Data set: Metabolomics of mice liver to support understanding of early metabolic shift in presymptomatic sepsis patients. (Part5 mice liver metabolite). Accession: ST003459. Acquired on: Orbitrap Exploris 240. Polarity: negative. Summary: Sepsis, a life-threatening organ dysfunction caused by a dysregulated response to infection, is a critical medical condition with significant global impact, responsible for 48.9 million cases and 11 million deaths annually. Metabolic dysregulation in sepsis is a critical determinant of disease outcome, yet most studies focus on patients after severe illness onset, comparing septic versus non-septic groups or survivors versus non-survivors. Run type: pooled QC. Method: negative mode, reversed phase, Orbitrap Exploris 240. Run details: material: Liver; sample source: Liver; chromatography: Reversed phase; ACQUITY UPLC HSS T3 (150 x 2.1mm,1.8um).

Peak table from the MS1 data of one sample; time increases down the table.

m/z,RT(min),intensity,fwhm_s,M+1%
176.909,8.43,7.9e4,39,-
466.816,8.43,7.4e4,37,-
205.883,8.43,5.0e4,36,-
227.901,8.43,4.5e4,60,-
178.904,8.43,4.2e4,22,-
390.872,8.43,4.1e4,42,-
456.862,8.44,1.4e5,63,-
378.918,8.44,1.2e5,49,-
190.888,8.44,4.3e4,40,-
216.870,8.44,4.1e4,39,-
324.881,8.45,5.1e4,39,-
324.835,8.46,4.6e4,59,-
299.234,8.47,9.3e4,3,-
239.903,8.47,8.7e4,56,-
233.861,8.48,9.6e4,56,-
524.775,8.48,4.6e4,36,-
203.886,8.49,2.8e5,56,-
303.913,8.49,2.0e5,27,-
178.978,8.49,1.5e5,60,-
281.903,8.49,1.1e5,20,-
180.906,8.49,1.1e5,36,-
242.887,8.49,1.1e5,30,-
226.900,8.49,8.6e4,51,-
589.762,8.49,8.2e4,22,-
175.962,8.49,7.2e4,16,-
245.887,8.49,7.1e4,56,-
406.862,8.49,6.7e4,6,-
387.287,8.49,6.3e4,3,-
173.909,8.49,6.2e4,52,-
350.125,8.50,1.6e5,3,-
247.902,8.50,9.0e4,49,-
141.913,8.50,4.9e4,33,-
155.897,8.50,4.3e4,16,-
309.153,8.50,4.0e4,13,-
333.135,8.51,2.1e5,3,-
230.843,8.51,1.3e5,39,-
401.123,8.51,1.2e5,3,-
235.858,8.51,6.8e4,30,-
517.968,8.51,6.2e4,3,-
250.884,8.51,4.7e4,65,-
178.911,8.51,4.6e4,11,-
289.895,8.51,4.5e4,47,-
160.893,8.51,4.3e4,39,-
357.922,8.51,4.0e4,15,-
142.914,8.53,2.8e5,52,-
279.905,8.53,2.7e5,38,-
158.908,8.53,2.3e5,53,-
157.899,8.53,2.3e5,57,-
226.892,8.53,1.9e5,54,-
219.863,8.53,1.7e5,44,-
228.846,8.53,1.6e5,49,-
240.872,8.53,1.6e5,39,-
159.897,8.53,1.5e5,52,-
161.850,8.53,1.5e5,44,-
293.885,8.53,1.4e5,26,-
219.951,8.53,1.2e5,13,-
123.878,8.53,1.1e5,52,-
114.918,8.53,1.0e5,52,-
213.873,8.53,9.3e4,51,-
241.914,8.53,8.6e4,5,-
197.902,8.53,7.7e4,18,-
183.856,8.53,7.5e4,4,-
269.877,8.53,6.8e4,13,-
191.860,8.53,6.3e4,30,-
93.909,8.53,5.9e4,22,-
285.853,8.53,5.3e4,17,-
198.932,8.53,4.8e4,71,-
486.786,8.53,4.8e4,65,-
289.934,8.54,2.8e5,39,-
169.925,8.54,2.6e5,56,-
123.902,8.54,2.3e5,56,-
91.912,8.54,1.5e5,56,-
163.847,8.54,1.2e5,52,-
223.901,8.54,1.1e5,14,-
209.834,8.54,1.1e5,33,-
656.715,8.54,1.0e5,18,29
497.850,8.54,6.4e4,20,-
88.933,8.54,5.8e4,18,-
103.920,8.54,5.5e4,30,-
593.796,8.54,5.4e4,36,-
207.931,8.54,5.3e4,51,-
165.933,8.54,4.6e4,54,-
318.798,8.54,3.9e4,21,-
307.856,8.55,3.0e5,62,-
102.934,8.55,9.3e4,14,-
453.787,8.55,6.9e4,19,-
511.071,8.55,4.6e4,6,-
365.140,8.56,1.5e5,8,-
185.845,8.56,1.2e5,49,-
302.912,8.56,5.9e4,24,-
204.018,8.56,4.5e4,57,-
256.867,8.56,4.0e4,34,-
349.836,8.57,1.7e5,62,-
443.083,8.57,7.5e4,4,-
382.131,8.57,6.4e4,8,-
219.845,8.57,5.5e4,28,-
647.047,8.57,5.0e4,7,-
209.919,8.57,4.3e4,9,-
446.906,8.58,6.5e4,42,-
433.128,8.58,6.1e4,7,-
325.833,8.58,5.8e4,58,-
150.876,8.59,1.4e5,52,-
83.931,8.59,6.2e4,29,-
219.951,8.60,8.4e4,9,-
193.857,8.60,6.4e4,25,-
654.806,8.60,4.1e4,31,-
624.755,8.60,4.1e4,18,-
524.849,8.61,1.0e5,49,-
216.864,8.61,8.5e4,41,-
544.818,8.61,4.4e4,36,-
393.894,8.61,4.3e4,72,-
149.887,8.63,1.6e5,62,-
171.886,8.63,4.7e4,46,-
212.882,8.63,4.6e4,32,-
476.776,8.64,1.7e5,76,18
297.827,8.64,7.1e4,62,-
206.855,8.64,5.4e4,47,-
310.857,8.64,5.2e4,13,-
464.803,8.64,4.8e4,41,-
489.826,8.64,4.4e4,18,-
209.923,8.65,6.9e4,33,-
660.824,8.65,4.9e4,62,-
199.900,8.65,4.8e4,61,-
171.879,8.65,4.7e4,57,-
505.801,8.65,4.5e4,59,-
129.867,8.66,1.7e5,52,-
133.907,8.66,1.7e5,39,-
488.829,8.66,1.5e5,3,-
443.831,8.66,1.4e5,68,-
338.874,8.66,1.2e5,3,-
792.690,8.66,1.0e5,60,-
375.843,8.66,8.5e4,10,-
106.944,8.66,8.2e4,6,-
295.882,8.66,5.4e4,41,-
342.824,8.66,5.2e4,8,-
262.858,8.66,4.4e4,7,-
136.902,8.67,6.7e4,41,-
476.831,8.67,6.0e4,14,-
170.910,8.67,5.9e4,54,-
484.834,8.67,4.7e4,37,-
199.887,8.67,4.3e4,28,-
175.910,8.67,4.3e4,25,-
310.931,8.68,9.1e4,49,-
556.720,8.68,4.5e4,45,-
172.909,8.68,4.0e4,30,-
313.239,8.69,2.6e5,3,-
186.904,8.69,1.5e5,29,-
214.867,8.69,1.3e5,49,-
388.874,8.69,1.3e5,66,-
458.161,8.69,1.2e5,3,-
223.901,8.69,1.1e5,11,-
134.895,8.69,1.0e5,7,-
121.905,8.69,8.9e4,3,-
145.924,8.69,8.4e4,9,-
448.132,8.69,8.3e4,3,-
200.859,8.69,7.5e4,3,-
165.894,8.69,5.2e4,7,-
235.827,8.69,5.0e4,7,-
426.829,8.69,4.6e4,11,-
174.926,8.69,4.6e4,24,-
174.952,8.69,4.0e4,36,-
526.851,8.70,6.0e4,11,-
747.692,8.70,4.6e4,62,-
355.849,8.70,4.4e4,13,-
618.764,8.71,2.0e5,70,-
243.890,8.71,1.8e5,56,-
236.929,8.71,1.4e5,57,-
161.894,8.71,5.4e4,47,-
223.901,8.72,1.0e5,4,-
471.838,8.72,6.7e4,5,-
209.919,8.72,4.4e4,5,-
346.864,8.72,4.1e4,58,-
212.921,8.74,4.7e4,48,-
238.858,8.74,4.4e4,42,-
102.934,8.75,8.7e4,7,-
174.908,8.75,6.2e4,42,-
309.857,8.75,5.7e4,32,-
237.873,8.75,5.7e4,51,-
790.695,8.75,4.3e4,4,-
276.874,8.76,6.6e4,58,-
92.920,8.78,8.3e4,10,-
255.929,8.79,1.4e5,7,-
549.201,8.79,1.3e5,5,-
683.255,8.79,7.9e4,5,-
186.934,8.79,7.5e4,4,-
534.176,8.79,5.5e4,3,-
695.138,8.79,4.0e4,3,-
725.149,8.80,2.4e5,4,27
403.953,8.80,1.9e5,6,33
527.275,8.80,1.9e5,5,-
609.251,8.80,1.7e5,5,28
494.229,8.80,1.5e5,3,-
565.239,8.80,1.5e5,4,-
647.206,8.80,1.5e5,4,32
110.976,8.80,1.5e5,4,-
560.182,8.80,1.4e5,5,-
265.148,8.80,1.3e5,6,-
703.166,8.80,1.3e5,4,47
203.087,8.80,1.2e5,3,-
561.232,8.80,1.2e5,3,-
793.135,8.80,1.2e5,5,-
157.931,8.80,1.1e5,8,-
647.132,8.80,1.0e5,4,-
217.953,8.80,1.0e5,7,-
669.162,8.80,8.9e4,3,-
572.147,8.80,8.5e4,3,-
615.194,8.80,6.9e4,3,-
573.218,8.80,6.6e4,5,-
442.166,8.80,6.2e4,4,-
101.981,8.80,6.1e4,10,-
293.179,8.80,5.9e4,5,-
551.198,8.80,5.3e4,3,-
629.222,8.80,4.8e4,3,-
84.991,8.80,4.7e4,14,-
391.907,8.80,4.0e4,7,-
349.903,8.80,4.0e4,96,-
839.139,8.80,3.9e4,3,-
410.299,8.81,2.8e5,3,-
456.304,8.81,2.1e5,3,-
913.587,8.81,2.1e5,3,57
624.215,8.81,1.7e5,5,-
543.257,8.81,1.7e5,3,-
539.173,8.81,1.7e5,4,-
501.202,8.81,1.7e5,3,-
496.285,8.81,1.6e5,3,-
197.963,8.81,1.4e5,10,-
620.222,8.81,1.4e5,4,55
715.200,8.81,1.4e5,4,44
761.198,8.81,1.3e5,5,33
598.240,8.81,1.3e5,3,-
469.264,8.81,1.2e5,4,23
677.238,8.81,1.2e5,5,-
118.993,8.81,1.1e5,7,-
687.193,8.81,9.6e4,3,-
755.180,8.81,9.3e4,4,-
695.212,8.81,8.8e4,4,-
300.920,8.81,8.5e4,8,-
353.200,8.81,8.4e4,4,-
569.306,8.81,8.3e4,3,-
455.313,8.81,7.6e4,3,-
495.267,8.81,6.7e4,4,-
554.195,8.81,6.3e4,3,-
102.828,8.81,6.3e4,3,-
874.535,8.81,5.8e4,3,-
555.196,8.81,5.7e4,3,-
936.516,8.81,5.4e4,3,-
203.074,8.81,4.7e4,7,-
563.188,8.81,4.4e4,4,-
152.978,8.81,4.2e4,17,-
187.098,8.81,4.0e4,35,-
421.227,8.82,2.6e5,5,27
559.176,8.82,2.2e5,5,-
615.268,8.82,2.1e5,5,40
721.488,8.82,1.5e5,3,-
455.188,8.82,1.2e5,5,-
692.203,8.82,9.8e4,5,-
544.204,8.82,8.3e4,5,-
574.144,8.82,7.1e4,3,-
611.155,8.82,7.0e4,3,-
380.922,8.82,6.1e4,5,-
297.925,8.82,5.7e4,12,-
141.936,8.82,5.2e4,10,-
159.887,8.82,4.4e4,14,-
248.922,8.82,4.0e4,9,-
569.206,8.83,1.9e5,5,56
390.907,8.83,1.2e5,6,-
393.250,8.83,8.6e4,3,-
542.246,8.83,8.1e4,5,-
561.174,8.83,8.0e4,5,-
436.132,8.84,1.5e5,3,-
446.162,8.84,1.4e5,4,-
394.152,8.84,1.2e5,3,-
445.149,8.84,9.3e4,3,-
377.161,8.85,1.1e5,3,-
98.939,8.87,3.0e5,3,-
119.908,8.87,2.6e5,5,-
338.874,8.87,2.6e5,4,-
212.911,8.87,2.3e5,2,-
134.895,8.87,2.1e5,3,-
219.951,8.87,1.7e5,8,-
488.828,8.87,1.6e5,4,-
133.907,8.87,1.6e5,16,-
183.856,8.87,1.5e5,4,-
83.931,8.87,1.2e5,5,-
241.914,8.87,1.2e5,3,-
223.901,8.87,1.2e5,11,-
209.923,8.87,1.0e5,27,-
515.823,8.87,9.3e4,5,-
174.926,8.87,8.0e4,2,-
202.929,8.87,7.0e4,8,-
262.859,8.87,6.9e4,5,-
158.939,8.87,5.7e4,14,-
86.947,8.87,5.7e4,7,-
556.817,8.87,5.3e4,5,-
124.891,8.87,5.1e4,9,-
410.812,8.87,4.8e4,11,-
89.941,8.87,4.7e4,8,-
102.933,8.90,6.0e4,6,-
688.752,8.90,5.7e4,18,-
557.813,8.90,4.2e4,5,-
462.878,8.91,7.4e4,9,-
530.024,8.93,8.6e4,3,-
600.008,8.93,7.3e4,3,33
525.987,8.93,6.6e4,3,-
518.041,8.93,6.1e4,3,-
511.963,8.93,6.1e4,3,-
184.856,8.93,5.8e4,10,-
197.902,8.93,4.3e4,11,-
227.902,8.93,4.1e4,23,-
131.944,8.93,4.0e4,12,-
544.998,8.94,1.9e5,3,37
212.921,8.94,4.5e4,16,-
379.156,8.95,2.9e5,6,20
396.146,8.95,1.1e5,6,-
457.099,8.95,1.1e5,6,-
102.934,8.95,9.5e4,5,-
661.063,8.95,7.3e4,6,-
593.075,8.95,6.4e4,5,-
237.873,8.95,5.0e4,12,-
447.144,8.96,1.3e5,7,19
525.086,8.96,9.2e4,6,-
293.179,8.98,5.5e4,8,-
269.877,8.98,4.8e4,12,-
500.784,8.98,4.0e4,5,-
206.855,9.00,4.6e4,11,-
190.888,9.00,4.6e4,21,-
673.742,9.00,4.4e4,31,-
126.874,9.00,4.0e4,11,-
102.933,9.01,8.0e4,4,-
330.899,9.01,3.9e4,6,-
355.849,9.01,3.9e4,18,-
223.901,9.04,8.9e4,15,-
431.107,9.04,7.4e4,3,-
199.887,9.04,4.6e4,15,-
408.101,9.05,1.8e5,4,-
418.130,9.05,1.2e5,3,-
398.072,9.05,1.1e5,3,-
400.069,9.05,6.7e4,3,-
421.188,9.05,6.3e4,3,-
421.079,9.05,4.4e4,3,-
189.940,9.05,4.2e4,17,-
480.140,9.05,3.9e4,5,-
489.175,9.06,5.7e4,3,-
598.854,9.06,5.0e4,37,-
495.116,9.07,2.6e5,4,20
514.148,9.07,1.5e5,5,-
482.138,9.07,1.2e5,5,-
550.125,9.07,7.2e4,5,-
383.220,9.07,5.9e4,3,-
444.879,9.07,4.9e4,7,-
484.135,9.07,4.4e4,4,-
104.929,9.07,4.4e4,22,-
492.166,9.07,4.2e4,3,-
593.099,9.07,3.9e4,3,-
459.139,9.08,2.4e5,5,27
738.022,9.08,6.9e4,3,-
455.188,9.08,5.8e4,10,-
417.208,9.08,5.2e4,4,-
508.135,9.08,5.1e4,3,-
434.137,9.08,4.5e4,4,-
164.836,9.10,5.9e4,69,-
452.923,9.10,4.9e4,45,-
490.169,9.10,3.9e4,4,-
654.806,9.11,4.5e4,18,-
155.897,9.11,4.2e4,56,-
102.934,9.12,8.1e4,10,-
443.332,9.13,1.7e5,3,36
532.220,9.13,1.3e5,3,-
132.923,9.13,4.3e4,8,-
542.249,9.14,9.1e4,3,-
462.878,9.14,8.7e4,20,-
522.193,9.14,5.3e4,5,-
619.767,9.14,4.1e4,4,-
358.841,9.14,4.0e4,29,-
325.907,9.14,3.9e4,22,-
556.764,9.15,4.4e4,35,-
200.859,9.16,2.2e5,3,-
488.829,9.16,1.6e5,5,-
338.874,9.16,1.4e5,3,-
406.863,9.16,9.8e4,3,-
241.914,9.16,9.0e4,5,-
556.817,9.16,7.7e4,5,-
550.799,9.16,6.0e4,5,-
223.951,9.16,4.7e4,31,-
262.858,9.16,4.7e4,12,-
221.940,9.16,4.1e4,8,-
489.214,9.17,2.1e5,3,-
506.205,9.17,1.2e5,4,-
557.201,9.17,1.1e5,4,-
567.157,9.17,6.6e4,4,-
635.145,9.17,5.3e4,3,-
308.864,9.17,5.0e4,41,-
271.228,9.17,5.0e4,8,-
556.720,9.17,4.5e4,19,-
293.179,9.17,4.4e4,3,-
496.790,9.17,4.3e4,54,-
176.949,9.17,3.9e4,30,-
174.952,9.17,3.9e4,43,-
385.163,9.18,4.7e4,24,-
416.150,9.18,4.7e4,5,-
